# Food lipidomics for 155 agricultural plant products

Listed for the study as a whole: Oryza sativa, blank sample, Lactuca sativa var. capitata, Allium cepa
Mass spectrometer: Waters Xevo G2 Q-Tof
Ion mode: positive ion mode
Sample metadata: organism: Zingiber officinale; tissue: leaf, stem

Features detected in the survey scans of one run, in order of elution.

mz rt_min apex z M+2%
413.303 2.86 1.0e3 1 -
193.158 2.86 6.1e2 - -
411.291 2.86 4.1e2 - -
446.335 2.87 4.5e2 - -
445.403 2.87 4.5e2 - -
850.565 2.87 4.2e2 - -
353.278 2.88 7.3e2 - -
432.793 2.88 4.6e2 - -
328.318 2.88 4.4e2 - -
509.365 2.88 3.8e2 - -
553.390 2.89 9.5e2 - -
434.295 2.89 8.5e2 - -
147.930 2.89 7.3e2 - -
441.796 2.89 5.2e2 - -
135.116 2.89 4.9e2 - -
191.108 2.89 3.9e2 - -
586.406 2.89 3.6e2 - -
293.198 2.89 3.5e2 - -
520.346 2.89 3.2e2 - -
293.211 2.90 1.2e3 - -
291.194 2.90 9.3e2 - -
151.075 2.90 7.6e2 - -
276.202 2.90 6.8e2 - -
411.284 2.90 4.9e2 - -
385.268 2.90 4.5e2 - -
585.427 2.91 1.3e3 1 -
589.408 2.91 1.1e3 - -
203.178 2.91 3.6e2 - -
387.272 2.91 3.2e2 - -
612.462 2.92 4.4e2 - -
367.262 2.92 4.3e2 - -
823.551 2.92 9.2e2 - -
171.148 2.92 4.9e2 - -
125.110 2.92 3.7e2 - -
371.295 2.93 6.4e2 - -
169.132 2.93 5.3e2 - -
599.415 2.93 4.8e2 - -
988.616 2.93 8.3e2 1 -
310.310 2.94 1.5e3 1 -
1066.231 2.94 1.2e3 3 -
